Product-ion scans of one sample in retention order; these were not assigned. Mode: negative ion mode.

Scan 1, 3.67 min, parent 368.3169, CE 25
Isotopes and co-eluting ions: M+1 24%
LARGE (above 15% of base peak) at m/z 368.3163 / 130.0862.
SMALL (below 15%) at m/z 324.3271 / 99.9246.

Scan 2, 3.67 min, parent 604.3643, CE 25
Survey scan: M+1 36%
LARGE (above 15% of base peak) at m/z 595.1360 / 312.4723 / 301.2124 / 280.4522 / 231.3506 / 217.3094 / 121.2234 / 104.3141 / 88.5400 / 87.6526 / 80.7208.

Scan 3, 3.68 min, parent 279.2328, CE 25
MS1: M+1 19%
LARGE (above 15% of base peak) at m/z 279.2326.
SMALL (below 15%) at m/z 279.1598.

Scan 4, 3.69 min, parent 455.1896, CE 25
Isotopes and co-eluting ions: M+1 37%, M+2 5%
LARGE (above 15% of base peak) at m/z 455.1903 / 451.1603 / 423.1217 / 116.9276 / 115.9197 / 99.9247.
SMALL (below 15%) at m/z 301.2124 / 280.0422 / 272.8716 / 174.9538 / 172.9543 / 100.9332.

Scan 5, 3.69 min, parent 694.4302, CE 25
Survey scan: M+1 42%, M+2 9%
LARGE (above 15% of base peak) at m/z 694.4266 / 648.6279 / 388.1711 / 99.9248.
SMALL (below 15%) at m/z 657.6470 / 432.5179 / 421.1663 / 305.2508 / 301.2357 / 253.0534 / 174.9549 / 118.0343 / 115.9193.

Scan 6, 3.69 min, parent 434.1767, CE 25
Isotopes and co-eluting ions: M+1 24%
LARGE (above 15% of base peak) at m/z 434.1780 / 404.1661 / 388.1695 / 358.6861 / 301.2299 / 293.3456 / 211.9849 / 99.9249.

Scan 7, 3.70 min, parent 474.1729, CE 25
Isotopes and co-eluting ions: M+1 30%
LARGE (above 15% of base peak) at m/z 428.3177 / 406.1789 / 227.8950 / 215.9445 / 208.9592 / 178.0306 / 118.8989 / 115.9198 / 104.8865 / 99.9247 / 75.9284.

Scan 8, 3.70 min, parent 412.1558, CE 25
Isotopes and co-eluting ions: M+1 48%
LARGE (above 15% of base peak) at m/z 367.1584 / 155.9512 / 146.9590 / 115.9198 / 99.9246.

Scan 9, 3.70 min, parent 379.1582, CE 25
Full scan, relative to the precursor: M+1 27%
LARGE (above 15% of base peak) at m/z 379.1579 / 116.9275 / 99.9247.
SMALL (below 15%) at m/z 375.1270 / 367.1571 / 361.1490 / 335.1689 / 317.1573 / 242.9428 / 174.9553 / 115.9196 / 100.9327.

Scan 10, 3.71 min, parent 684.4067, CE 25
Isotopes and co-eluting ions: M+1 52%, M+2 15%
LARGE (above 15% of base peak) at m/z 405.1736 / 379.1581 / 116.9277 / 99.9247.
SMALL (below 15%) at m/z 480.3108 / 419.1561 / 401.1434 / 283.2644 / 115.9199.

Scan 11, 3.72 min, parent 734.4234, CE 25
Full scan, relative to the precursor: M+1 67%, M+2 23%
LARGE (above 15% of base peak) at m/z 455.1915 / 429.1744 / 405.1738 / 379.1589 / 301.2186 / 227.1435 / 116.9277 / 115.9198 / 99.9250.
SMALL (below 15%) at m/z 451.1621 / 411.1570 / 259.9665 / 227.1215 / 217.9014 / 136.0052 / 110.9472 / 83.8983.

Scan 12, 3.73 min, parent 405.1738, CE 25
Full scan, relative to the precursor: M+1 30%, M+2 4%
LARGE (above 15% of base peak) at m/z 405.1736 / 116.9275 / 115.9196 / 99.9247.
SMALL (below 15%) at m/z 401.1429 / 387.1631 / 361.1847 / 294.0566 / 285.0432 / 100.9322.

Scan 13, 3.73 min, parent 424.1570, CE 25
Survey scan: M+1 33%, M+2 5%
LARGE (above 15% of base peak) at m/z 379.1582 / 144.9227 / 118.8983 / 116.9275 / 115.9196 / 99.9246.
SMALL (below 15%) at m/z 388.1729 / 313.9912 / 301.2247 / 105.1391 / 100.9327.

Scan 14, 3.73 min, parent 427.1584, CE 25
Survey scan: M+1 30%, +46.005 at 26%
LARGE (above 15% of base peak) at m/z 164.0707 / 116.9276 / 115.9196 / 99.9246.
SMALL (below 15%) at m/z 425.1428 / 411.1639 / 301.2312 / 239.0001 / 226.9344 / 216.7505 / 172.9537 / 165.0740 / 147.0439 / 100.9325 / 99.0079.

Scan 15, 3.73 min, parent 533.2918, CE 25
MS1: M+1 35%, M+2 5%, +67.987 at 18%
LARGE (above 15% of base peak) at m/z 465.3039.
SMALL (below 15%) at m/z 533.2912.

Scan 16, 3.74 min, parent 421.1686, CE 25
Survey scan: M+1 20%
LARGE (above 15% of base peak) at m/z 421.1709 / 403.1587 / 301.2231 / 115.9195.
SMALL (below 15%) at m/z 306.7823 / 241.7913 / 110.9342.

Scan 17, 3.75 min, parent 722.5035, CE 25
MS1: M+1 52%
LARGE (above 15% of base peak) at m/z 722.5039.
SMALL (below 15%) at m/z 662.4387 / 552.3412 / 447.9347 / 319.9916 / 237.0558 / 171.1018 / 138.9500 / 115.0145 / 77.9064.

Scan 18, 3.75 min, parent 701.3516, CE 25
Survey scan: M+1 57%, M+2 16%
LARGE (above 15% of base peak) at m/z 158.9746 / 115.9197.
SMALL (below 15%) at m/z 565.1652 / 275.8625 / 100.9323.

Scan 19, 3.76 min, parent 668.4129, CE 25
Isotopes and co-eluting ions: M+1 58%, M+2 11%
LARGE (above 15% of base peak) at m/z 668.4096 / 388.1705 / 362.1555 / 226.8328.
SMALL (below 15%) at m/z 395.1539 / 301.2242 / 279.2316 / 255.2330 / 226.8103 / 115.9197 / 99.9251.

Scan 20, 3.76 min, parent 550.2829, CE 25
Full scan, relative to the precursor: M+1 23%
LARGE (above 15% of base peak) at m/z 550.2822 / 465.3044.
SMALL (below 15%) at m/z 466.3074 / 310.1684 / 295.3680 / 206.7778 / 96.9589.

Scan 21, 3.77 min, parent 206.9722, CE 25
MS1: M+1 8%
LARGE (above 15% of base peak) at m/z 206.9724 / 162.9821 / 118.9919.
SMALL (below 15%) at m/z 163.1115 / 163.0753 / 121.0281.

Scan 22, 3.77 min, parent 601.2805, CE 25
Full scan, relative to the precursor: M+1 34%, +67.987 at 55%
LARGE (above 15% of base peak) at m/z 533.2914 / 507.2919 / 465.3038.
SMALL (below 15%) at m/z 535.8410 / 301.2201 / 79.0968.

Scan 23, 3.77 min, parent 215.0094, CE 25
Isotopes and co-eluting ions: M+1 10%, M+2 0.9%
LARGE (above 15% of base peak) at m/z 215.0092.
SMALL (below 15%) at m/z 215.1279 / 215.0575 / 215.0479 / 214.9599.

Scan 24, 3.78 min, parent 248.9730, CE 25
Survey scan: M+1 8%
LARGE (above 15% of base peak) at m/z 248.9728.
SMALL (below 15%) at m/z 180.9111 / 154.9728 / 112.9846.

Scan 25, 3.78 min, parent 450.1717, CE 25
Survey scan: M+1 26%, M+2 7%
LARGE (above 15% of base peak) at m/z 405.1726 / 301.2225 / 144.9225 / 115.9198 / 99.9247.
SMALL (below 15%) at m/z 306.3299 / 229.2113.

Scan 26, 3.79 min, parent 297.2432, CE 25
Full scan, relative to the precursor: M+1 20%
LARGE (above 15% of base peak) at m/z 297.2432.
SMALL (below 15%) at m/z 262.0626 / 110.9338.

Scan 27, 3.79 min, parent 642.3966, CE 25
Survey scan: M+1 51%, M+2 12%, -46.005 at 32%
LARGE (above 15% of base peak) at m/z 642.3958 / 395.1541 / 362.1566 / 301.2243.
SMALL (below 15%) at m/z 631.4682 / 401.9261 / 279.2332 / 178.0182 / 117.0928 / 115.9206 / 110.9387 / 99.9244.

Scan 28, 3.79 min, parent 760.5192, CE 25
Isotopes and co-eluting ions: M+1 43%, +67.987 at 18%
LARGE (above 15% of base peak) at m/z 760.5200.
SMALL (below 15%) at m/z 301.2310 / 112.9846 / 110.9356.

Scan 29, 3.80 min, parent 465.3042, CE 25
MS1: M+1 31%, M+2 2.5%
LARGE (above 15% of base peak) at m/z 465.3039.
SMALL (below 15%) at m/z 96.9590.

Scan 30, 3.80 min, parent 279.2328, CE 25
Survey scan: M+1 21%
LARGE (above 15% of base peak) at m/z 279.2327.
SMALL (below 15%) at m/z 279.1601.

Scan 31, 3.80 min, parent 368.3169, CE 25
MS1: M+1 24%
LARGE (above 15% of base peak) at m/z 368.3167 / 130.0864.
SMALL (below 15%) at m/z 324.3285 / 164.9258 / 99.9247.

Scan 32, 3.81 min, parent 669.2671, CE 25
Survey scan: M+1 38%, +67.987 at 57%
LARGE (above 15% of base peak) at m/z 533.2912 / 465.3044.
SMALL (below 15%) at m/z 389.1734 / 388.1708 / 363.1589.

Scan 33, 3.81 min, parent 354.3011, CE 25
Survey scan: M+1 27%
LARGE (above 15% of base peak) at m/z 354.3015 / 88.0393.
SMALL (below 15%) at m/z 301.2128 / 194.9424 / 99.9245.

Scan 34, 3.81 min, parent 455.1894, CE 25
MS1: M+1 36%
LARGE (above 15% of base peak) at m/z 455.1890 / 423.1236 / 231.1805 / 168.0481 / 116.9278 / 115.9197 / 99.9246.

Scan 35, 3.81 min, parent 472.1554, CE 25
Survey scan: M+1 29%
LARGE (above 15% of base peak) at m/z 378.9703 / 111.0491 / 110.9460 / 99.9244.

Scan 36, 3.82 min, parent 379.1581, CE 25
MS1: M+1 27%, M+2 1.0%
LARGE (above 15% of base peak) at m/z 379.1579 / 116.9275 / 99.9247.
SMALL (below 15%) at m/z 375.1275 / 367.1588 / 361.1477 / 335.1683 / 317.1582 / 242.9424 / 174.9554 / 115.9196 / 100.9323.

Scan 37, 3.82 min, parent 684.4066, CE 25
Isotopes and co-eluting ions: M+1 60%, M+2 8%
LARGE (above 15% of base peak) at m/z 480.3068 / 405.1735 / 379.1584 / 116.9276.
SMALL (below 15%) at m/z 395.4242 / 314.7382 / 276.8247 / 119.9778 / 115.9191 / 113.9043 / 110.9375 / 99.9244.

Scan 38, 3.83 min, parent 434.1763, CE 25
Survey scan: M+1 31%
LARGE (above 15% of base peak) at m/z 434.1777 / 344.4134 / 301.2184 / 284.0372 / 197.1226 / 182.1753 / 99.9250 / 78.1088.

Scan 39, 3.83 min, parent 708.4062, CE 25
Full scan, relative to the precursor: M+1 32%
LARGE (above 15% of base peak) at m/z 630.8404 / 429.1707 / 405.1718 / 379.1584 / 301.2094 / 299.2220 / 235.9749 / 145.9869 / 116.9270 / 115.9199 / 109.9606.

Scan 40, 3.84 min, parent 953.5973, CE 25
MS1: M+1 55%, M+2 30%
LARGE (above 15% of base peak) at m/z 953.5999 / 465.3047 / 301.2151 / 227.8947.
SMALL (below 15%) at m/z 669.2414 / 329.2380.

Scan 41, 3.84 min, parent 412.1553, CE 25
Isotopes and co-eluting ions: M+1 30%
LARGE (above 15% of base peak) at m/z 367.1586 / 255.7283 / 115.9197 / 99.9249 / 84.0116.

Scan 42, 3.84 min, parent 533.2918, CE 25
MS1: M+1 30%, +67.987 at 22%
LARGE (above 15% of base peak) at m/z 465.3040.
SMALL (below 15%) at m/z 533.2910.

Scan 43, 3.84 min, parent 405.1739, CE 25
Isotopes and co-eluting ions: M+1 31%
LARGE (above 15% of base peak) at m/z 405.1734 / 116.9275 / 115.9197 / 99.9247.
SMALL (below 15%) at m/z 401.1417 / 387.1623 / 301.2124 / 294.0559 / 227.7664 / 100.9323 / 100.9251.

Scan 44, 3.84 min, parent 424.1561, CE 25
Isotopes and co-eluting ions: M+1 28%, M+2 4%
LARGE (above 15% of base peak) at m/z 379.1578 / 144.9226 / 116.9277 / 115.9197 / 99.9247.
SMALL (below 15%) at m/z 301.2353 / 301.2026 / 118.8983 / 100.9323.

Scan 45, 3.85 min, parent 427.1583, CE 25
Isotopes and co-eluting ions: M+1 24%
LARGE (above 15% of base peak) at m/z 427.1596 / 409.1494 / 301.2296 / 116.9272 / 115.9194 / 99.9247.
SMALL (below 15%) at m/z 298.7257 / 255.2316 / 227.9307 / 187.1453 / 102.8816 / 100.9326.

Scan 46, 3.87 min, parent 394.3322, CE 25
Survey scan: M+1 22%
LARGE (above 15% of base peak) at m/z 394.3325 / 130.0864.
SMALL (below 15%) at m/z 372.7506 / 350.3431 / 301.2101 / 190.9278 / 189.9313 / 99.9244.

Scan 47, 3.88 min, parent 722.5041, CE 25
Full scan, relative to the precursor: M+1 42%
LARGE (above 15% of base peak) at m/z 722.5027.
SMALL (below 15%) at m/z 301.2408 / 301.2091 / 292.1014 / 262.2850 / 226.9834 / 210.1814 / 167.9390 / 163.9243.

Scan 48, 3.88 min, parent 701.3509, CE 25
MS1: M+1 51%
LARGE (above 15% of base peak) at m/z 302.7739 / 301.2220 / 158.9746 / 151.1742 / 115.9200.

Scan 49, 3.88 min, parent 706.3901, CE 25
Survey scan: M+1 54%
LARGE (above 15% of base peak) at m/z 379.1580 / 301.2163 / 259.4684 / 218.5332 / 177.5669 / 168.0526.

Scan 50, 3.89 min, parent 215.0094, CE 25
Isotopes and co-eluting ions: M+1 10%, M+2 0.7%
LARGE (above 15% of base peak) at m/z 215.0092.
SMALL (below 15%) at m/z 215.1279 / 215.0581 / 215.0485 / 214.9705 / 214.9607.

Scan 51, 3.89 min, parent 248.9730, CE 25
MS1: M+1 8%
LARGE (above 15% of base peak) at m/z 248.9729.
SMALL (below 15%) at m/z 154.9725 / 112.9845.

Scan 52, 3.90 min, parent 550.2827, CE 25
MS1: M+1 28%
LARGE (above 15% of base peak) at m/z 550.2820 / 465.3034.
SMALL (below 15%) at m/z 466.3105 / 301.2183.

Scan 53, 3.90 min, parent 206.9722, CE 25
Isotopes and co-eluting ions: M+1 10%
LARGE (above 15% of base peak) at m/z 206.9726 / 162.9821 / 118.9922.
SMALL (below 15%) at m/z 164.8950 / 163.1119 / 163.0753 / 121.0288.

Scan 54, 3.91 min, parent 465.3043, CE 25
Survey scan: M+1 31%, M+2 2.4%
LARGE (above 15% of base peak) at m/z 465.3040.
SMALL (below 15%) at m/z 96.9590.

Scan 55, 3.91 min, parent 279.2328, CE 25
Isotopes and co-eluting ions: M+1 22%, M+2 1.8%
LARGE (above 15% of base peak) at m/z 279.2326.
SMALL (below 15%) at m/z 279.3058 / 279.1622.

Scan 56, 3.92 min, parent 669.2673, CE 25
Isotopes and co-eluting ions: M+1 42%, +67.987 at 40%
LARGE (above 15% of base peak) at m/z 533.2926 / 465.3041 / 301.2329.
SMALL (below 15%) at m/z 387.4697 / 266.8000.

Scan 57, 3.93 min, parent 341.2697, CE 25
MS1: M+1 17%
LARGE (above 15% of base peak) at m/z 301.2320 / 297.2435 / 283.2621 / 281.0896 / 222.8382 / 75.0075.

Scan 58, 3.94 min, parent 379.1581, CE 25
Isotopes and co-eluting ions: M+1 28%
LARGE (above 15% of base peak) at m/z 379.1579 / 116.9274 / 99.9247.
SMALL (below 15%) at m/z 375.1270 / 367.1579 / 361.1480 / 335.1693 / 242.9432 / 226.8785 / 174.9552 / 115.9197 / 100.9322.

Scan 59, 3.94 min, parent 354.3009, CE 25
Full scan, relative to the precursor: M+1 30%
LARGE (above 15% of base peak) at m/z 354.3005 / 301.2233 / 88.0393.
SMALL (below 15%) at m/z 162.1899 / 99.9246.

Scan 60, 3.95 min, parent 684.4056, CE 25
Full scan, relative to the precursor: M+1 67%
LARGE (above 15% of base peak) at m/z 405.1732 / 379.1580 / 301.2388 / 301.2018 / 116.9275 / 115.9199.
SMALL (below 15%) at m/z 480.3159 / 281.9368 / 209.1932 / 99.9246.

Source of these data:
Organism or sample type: Mus musculus
Instrument: Thermo Q Exactive Plus Orbitrap
Material: liver
Genotype: wild type
Treatment: 24 h fasting, no NAC
Method: negative mode, reversed phase C18
Sample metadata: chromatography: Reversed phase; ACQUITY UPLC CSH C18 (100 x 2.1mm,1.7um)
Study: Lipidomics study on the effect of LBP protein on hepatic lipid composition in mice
